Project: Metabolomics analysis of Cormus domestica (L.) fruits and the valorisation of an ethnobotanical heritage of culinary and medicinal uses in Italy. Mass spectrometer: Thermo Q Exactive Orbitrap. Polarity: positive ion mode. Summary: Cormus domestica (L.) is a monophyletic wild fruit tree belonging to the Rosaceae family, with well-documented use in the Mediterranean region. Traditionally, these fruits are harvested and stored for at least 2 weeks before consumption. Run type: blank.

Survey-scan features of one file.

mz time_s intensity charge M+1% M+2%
312.1650 275 3.8e5 - - -
185.1171 276 2.0e6 - - -
141.0023 276 4.4e5 - - -
223.0727 276 3.0e5 - - -
170.1254 277 4.2e5 - - -
167.1065 277 1.9e6 - - -
230.1748 277 1.2e6 - - -
214.1798 277 9.4e5 - - -
225.0883 277 4.2e5 - - -
156.0419 277 4.9e5 - - -
124.1200 278 7.9e5 - - -
187.0966 278 4.5e5 - - -
152.1149 279 2.9e5 - - -
139.0387 279 7.3e5 - - -
193.1432 280 5.0e5 - - -
388.2537 280 2.2e6 1 17 -
393.2090 280 1.5e6 1 22 -
399.1857 280 3.1e5 - - -
402.2330 280 1.6e6 1 18 -
371.2271 280 4.2e5 - - -
430.2642 280 3.1e5 - - -
385.2065 280 3.0e5 - - -
421.1676 281 1.6e6 - - -
407.1883 281 1.4e6 1 20 -
130.9650 281 9.0e5 - - -
416.2122 281 1.7e6 1 22 -
422.1710 281 3.1e5 - - -
157.9776 281 3.1e5 - - -
173.9847 283 2.2e6 - - -
155.0700 283 3.8e5 - - -
319.0784 284 3.2e5 - - -
506.5291 284 2.9e5 - - -
155.0696 285 3.4e5 - - -
244.1541 286 4.1e5 - - -
272.1854 286 3.5e5 - - -
173.9846 286 2.2e6 - - -
171.1016 286 5.4e5 - - -
221.0781 287 3.3e5 - - -
164.1432 288 2.8e5 - - -
139.0387 288 5.8e5 - - -
139.0751 289 1.4e6 - - -
181.0829 289 1.2e6 - - -
213.1097 289 2.9e5 - - -
139.0387 290 6.1e5 - - -
181.0285 291 1.4e6 - - -
243.1200 291 4.2e5 - - -
173.9847 293 2.2e6 - - -
130.9649 293 7.3e5 - - -
262.1647 293 5.6e5 - - -
251.0887 293 4.9e5 - - -
183.0622 293 4.3e5 - - -
130.9649 294 6.7e5 - - -
274.2010 294 4.0e5 - - -
234.1333 294 3.0e5 - - -
239.0886 295 1.6e6 - - -
141.0908 295 1.4e6 - - -
415.2534 295 4.0e5 - - -
432.2798 296 2.3e6 1 20 -
437.2352 296 1.3e6 1 23 -
446.2590 296 1.5e6 1 25 -
451.2144 296 1.5e6 1 16 -
167.0703 296 3.6e5 - - -
474.2904 296 3.2e5 - - -
460.2383 297 1.9e6 1 25 -
465.1938 297 1.8e6 1 19 -
217.1066 297 8.7e5 - - -
223.0936 297 7.1e5 - - -
356.1911 297 5.9e5 - - -
443.2117 297 3.6e5 - - -
361.1464 297 5.5e5 - - -
130.9650 298 6.8e5 - - -
274.1645 298 5.1e5 - - -
246.1332 298 3.7e5 - - -
240.2319 298 3.2e5 - - -
184.1329 298 2.9e5 - - -
173.9847 299 2.1e6 - - -
155.0701 299 4.6e5 - - -
144.9819 299 3.1e5 - - -
188.1279 299 1.9e6 - - -
142.1225 299 6.7e5 - - -
233.1855 299 4.4e5 - - -
217.1065 299 4.4e5 - - -
124.1119 299 3.1e5 - - -
211.1329 300 3.6e5 - - -
139.0387 300 6.4e5 - - -
121.0283 300 2.9e5 - - -
241.0802 301 3.5e5 - - -
258.0453 302 4.2e5 - - -
241.0808 302 3.8e5 - - -
130.9649 303 7.8e5 - - -
459.1468 303 3.1e5 - - -
198.1275 303 7.0e5 - - -
241.0552 303 4.0e5 - - -
195.1378 303 3.0e5 - - -
173.9846 304 2.2e6 - - -
141.9510 304 2.9e5 - - -
130.9649 305 6.4e5 - - -
416.2485 305 3.1e5 - - -
153.0544 305 7.1e5 - - -
119.9867 305 4.6e5 - - -
250.1282 305 4.1e5 - - -
303.0385 306 7.7e5 - - -
309.0553 306 4.5e5 - - -
347.1310 306 4.9e5 - - -
259.0401 306 2.9e5 - - -
139.0387 306 6.4e5 - - -
259.1518 307 3.0e5 - - -
136.0755 308 5.3e5 - - -
139.0386 308 6.4e5 - - -
476.3061 309 1.7e6 1 23 -
481.2614 309 1.2e6 1 26 -
459.2796 309 3.8e5 - - -
173.9846 310 2.1e6 - - -
490.2853 310 1.4e6 1 22 -
495.2406 310 1.1e6 1 22 -
130.9650 310 7.2e5 - - -
509.2200 311 1.9e6 1 23 -
504.2645 311 1.6e6 1 20 -
487.2381 311 3.1e5 - - -
173.9846 311 2.1e6 - - -
249.1095 312 2.9e5 - - -
139.0386 312 6.7e5 - - -
155.1540 313 2.9e5 - - -
172.1329 313 2.2e6 1 11 -
194.1146 313 4.1e5 - - -
173.9847 314 2.0e6 - - -
400.2174 314 6.2e5 - - -
243.1199 314 4.9e5 - - -
405.1727 314 4.6e5 - - -
173.9847 315 2.0e6 - - -
182.1901 318 5.3e5 - - -
460.2748 319 3.2e5 - - -
201.1123 320 3.0e5 - - -
130.9650 321 6.7e5 - - -
520.3323 322 1.2e6 1 23 -
525.2876 322 9.7e5 - - -
213.1097 322 3.2e5 - - -
503.3058 322 3.1e5 - - -
293.1357 322 3.0e5 - - -
153.0336 322 1.4e6 - - -
539.2669 322 9.9e5 1 25 -
534.3115 322 1.1e6 1 26 -
139.0388 322 5.5e5 - - -
553.2461 323 1.5e6 1 27 -
548.2907 323 1.2e6 1 27 -
288.1177 323 5.1e5 - - -
173.9847 323 2.2e6 - - -
221.1143 323 3.4e5 - - -
295.1514 324 2.9e5 - - -
130.9650 326 6.6e5 - - -
195.0622 327 5.2e5 - - -
274.2010 327 4.2e5 - - -
163.0752 328 8.0e5 - - -
215.1271 328 3.5e5 - - -
97.0647 328 5.9e5 - - -
139.0387 329 5.4e5 - - -
232.1693 329 3.1e5 - - -
260.1854 329 2.0e6 - - -
444.2435 329 6.0e5 - - -
449.1991 329 3.0e5 - - -
215.1256 329 4.8e5 - - -
232.1541 330 1.1e6 - - -
246.1697 330 4.7e5 - - -
139.0387 331 5.6e5 - - -
130.9650 331 6.5e5 - - -
255.1199 331 2.8e5 - - -
130.9648 332 6.9e5 - - -
253.1406 333 9.3e5 - - -
564.3585 333 7.7e5 - - -
569.3137 333 5.7e5 - - -
296.1515 333 3.9e5 - - -
300.6635 333 3.0e5 - - -
583.2928 333 6.1e5 - - -
578.3378 333 5.8e5 - - -
178.1588 333 3.3e5 - - -
310.1308 334 1.1e6 - - -
597.2723 334 9.1e5 - - -
303.1411 334 5.9e5 - - -
592.3169 334 6.6e5 - - -
249.1094 334 4.3e5 - - -
186.1850 335 3.9e5 - - -
191.1036 335 3.4e5 - - -
139.0387 336 5.4e5 - - -
271.1513 336 3.8e5 - - -
103.0752 337 1.2e6 - - -
161.0595 338 1.7e6 - - -
283.1749 338 3.3e5 - - -
115.0501 338 2.9e5 - - -
156.1381 338 3.6e5 - - -
174.1486 339 7.5e5 - - -
196.1302 339 5.5e5 - - -
263.1252 339 3.3e5 - - -
212.1642 339 3.1e5 - - -
149.9972 339 4.6e5 - - -
246.1331 340 2.8e5 - - -
207.1588 340 1.5e6 1 12 -
130.9650 340 6.8e5 - - -
251.0887 340 4.6e5 - - -
252.2167 341 9.1e5 - - -
173.9772 341 5.8e5 - - -
